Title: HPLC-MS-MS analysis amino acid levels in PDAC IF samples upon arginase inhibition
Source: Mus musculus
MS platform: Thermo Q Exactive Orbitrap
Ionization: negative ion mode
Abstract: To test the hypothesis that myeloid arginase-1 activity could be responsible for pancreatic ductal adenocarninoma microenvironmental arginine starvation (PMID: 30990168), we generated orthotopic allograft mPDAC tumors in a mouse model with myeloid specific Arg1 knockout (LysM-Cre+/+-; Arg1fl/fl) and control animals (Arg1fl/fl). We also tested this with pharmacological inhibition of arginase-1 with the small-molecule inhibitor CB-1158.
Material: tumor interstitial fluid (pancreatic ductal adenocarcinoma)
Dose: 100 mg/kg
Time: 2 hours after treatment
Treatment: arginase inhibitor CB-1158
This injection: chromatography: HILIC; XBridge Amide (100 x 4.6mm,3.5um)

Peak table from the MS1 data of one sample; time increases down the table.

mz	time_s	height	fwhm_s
214.950	490	1.2e5	13
116.929	490	1.2e5	16
87.045	490	1.1e5	15
204.033	490	9.1e4	6
296.135	490	8.7e4	14
283.103	490	7.7e4	10
255.073	490	7.2e4	13
158.995	490	6.7e4	14
91.051	490	5.9e4	23
419.058	490	5.6e4	9
217.117	490	5.5e4	10
347.085	491	5.2e5	9
309.083	491	5.1e5	9
337.054	491	5.1e5	13
89.047	491	5.0e5	12
359.120	491	4.3e5	10
335.050	491	3.7e5	9
300.076	491	3.7e5	9
209.030	491	3.6e5	16
321.081	491	2.9e5	12
95.014	491	2.9e5	12
222.062	491	2.5e5	12
371.084	491	2.2e5	12
98.007	491	1.5e5	12
97.029	491	9.2e4	12
156.998	491	8.8e4	46
254.968	491	7.2e4	15
312.130	491	5.3e4	6
334.121	491	4.6e4	9
102.056	493	4.9e5	13
125.024	493	4.8e5	13
182.032	493	3.4e5	9
89.015	493	3.3e5	17
168.019	493	3.0e5	10
217.019	493	1.6e5	13
304.083	493	1.4e5	9
283.030	493	1.3e5	13
341.109	493	1.3e5	6
222.111	493	1.1e5	7
112.023	493	9.5e4	17
